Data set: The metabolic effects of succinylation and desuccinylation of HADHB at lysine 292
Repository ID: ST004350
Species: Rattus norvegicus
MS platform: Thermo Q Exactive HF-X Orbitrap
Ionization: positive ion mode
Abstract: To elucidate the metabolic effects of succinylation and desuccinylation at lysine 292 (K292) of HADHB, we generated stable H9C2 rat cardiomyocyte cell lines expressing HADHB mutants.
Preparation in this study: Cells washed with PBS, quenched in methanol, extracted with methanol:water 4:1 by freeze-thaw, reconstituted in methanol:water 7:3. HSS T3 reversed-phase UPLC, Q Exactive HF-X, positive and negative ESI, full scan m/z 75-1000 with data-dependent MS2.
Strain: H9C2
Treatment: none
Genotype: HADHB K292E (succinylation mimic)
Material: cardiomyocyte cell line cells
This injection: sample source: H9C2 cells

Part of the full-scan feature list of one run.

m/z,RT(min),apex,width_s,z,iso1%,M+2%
120.0765,2.21,2.5e6,7,-,-,-
162.1104,2.21,2.3e6,6,-,-,-
95.0798,2.21,2.2e6,5,-,-,-
135.1002,2.21,2.2e6,4,-,-,-
418.2434,2.21,2.0e6,4,-,-,-
94.0736,2.21,1.9e6,7,-,-,-
123.0407,2.21,1.6e6,181,-,-,-
324.0692,2.21,1.6e6,8,-,-,-
229.1547,2.21,1.5e6,9,-,-,-
119.0795,2.21,1.2e6,7,-,-,-
414.2185,2.23,5.9e6,5,1,39,-
170.0601,2.23,5.3e6,7,1,21,-
208.1164,2.23,3.4e6,6,-,-,-
143.0732,2.23,2.6e6,5,-,-,-
133.0843,2.23,2.4e6,7,-,-,-
376.5513,2.23,2.4e6,4,-,-,-
115.0545,2.23,1.8e6,8,-,-,-
132.0816,2.24,6.2e6,6,-,-,-
130.0651,2.24,4.1e6,8,-,-,-
160.0757,2.24,1.9e6,6,-,-,-
142.0653,2.24,1.5e6,10,-,-,-
152.9949,2.24,1.3e6,96,-,-,-
100.0398,2.24,1.2e6,69,-,-,-
94.5465,2.24,8.6e5,19,-,-,-
227.0789,2.25,5.1e6,4,-,-,-
280.1630,2.25,3.7e6,148,-,-,-
157.0839,2.25,3.6e6,9,-,-,-
419.3150,2.25,1.4e6,7,-,-,-
132.0658,2.25,1.3e6,67,-,-,-
96.0450,2.26,1.2e6,129,-,-,-
75.0578,2.26,9.4e5,3,-,-,-
139.9824,2.26,8.4e5,35,-,-,-
566.6898,2.28,7.0e6,7,-,-,-
708.1019,2.28,2.3e6,4,2,137,-
401.2516,2.28,1.7e6,4,-,-,-
98.0607,2.28,1.1e6,36,-,-,-
708.3566,2.29,6.4e6,4,-,-,-
567.2911,2.29,5.6e6,5,-,-,-
708.8603,2.29,1.9e6,4,-,-,-
484.7435,2.29,1.7e6,3,-,-,-
99.5317,2.29,1.6e6,23,-,-,-
231.1700,2.29,1.1e6,4,-,-,-
184.0832,2.29,8.4e5,8,-,-,-
91.5054,2.29,6.6e5,7,-,-,-
536.1651,2.30,1.6e6,209,-,-,-
139.4975,2.30,9.6e5,12,-,-,-
149.0162,2.30,8.5e5,11,-,-,-
410.1063,2.31,6.3e6,7,1,18,-
567.0896,2.31,5.8e6,6,-,-,-
112.0763,2.31,2.5e6,7,-,-,-
273.1686,2.31,2.1e6,5,-,-,-
244.0115,2.31,1.4e6,6,-,-,-
394.1344,2.31,1.1e6,13,-,-,-
142.0863,2.31,1.1e6,7,-,-,-
103.0550,2.31,1.0e6,7,-,-,-
83.0499,2.31,9.1e5,82,-,-,-
165.9829,2.31,8.9e5,32,-,-,-
141.0104,2.33,7.2e6,6,-,-,-
117.0575,2.33,3.9e6,10,-,-,-
241.0739,2.33,3.4e6,4,-,-,-
137.0153,2.33,3.0e6,5,-,-,-
143.0072,2.33,2.3e6,5,-,-,-
155.0395,2.33,1.8e6,3,-,-,-
564.2937,2.33,1.7e6,4,-,-,-
102.0471,2.33,1.4e6,4,-,-,-
142.9483,2.33,1.4e6,29,-,-,-
153.0344,2.33,1.3e6,11,-,-,-
277.1046,2.33,1.3e6,6,-,-,-
210.0097,2.33,1.3e6,58,-,-,-
139.0124,2.33,1.2e6,4,-,-,-
144.0239,2.33,1.1e6,39,-,-,-
153.0407,2.33,9.4e5,10,-,-,-
85.0513,2.33,9.0e5,20,-,-,-
151.0760,2.33,8.5e5,7,-,-,-
109.0452,2.33,7.7e5,14,-,-,-
116.5244,2.33,7.3e5,8,-,-,-
115.0701,2.33,6.8e5,32,-,-,-
256.1759,2.34,5.3e6,5,-,-,-
222.0290,2.34,1.9e6,4,-,-,-
113.0965,2.34,1.4e6,7,-,-,-
206.9917,2.34,1.3e6,60,-,-,-
110.0249,2.34,1.0e6,8,-,-,-
158.0130,2.34,8.7e5,16,-,-,-
281.1139,2.34,7.7e5,7,-,-,-
76.0650,2.34,6.1e5,32,-,-,-
137.0253,2.34,6.1e5,10,-,-,-
494.7139,2.35,1.9e6,4,-,-,-
676.3321,2.35,1.5e6,3,-,-,-
291.2524,2.35,1.4e6,140,-,-,-
391.2839,2.35,1.1e6,7,-,-,-
137.0962,2.35,8.0e5,22,-,-,-
97.9919,2.36,2.9e6,234,-,-,-
513.9375,2.36,2.6e6,3,3,102,-
105.0703,2.36,9.4e5,31,-,-,-
106.0655,2.36,8.8e5,11,-,-,-
167.9987,2.36,7.8e5,28,-,-,-
153.9931,2.36,7.5e5,30,-,-,-
261.1443,2.38,3.3e6,7,-,-,-
350.2116,2.38,1.8e6,4,-,-,-
253.9503,2.38,8.4e5,24,-,-,-
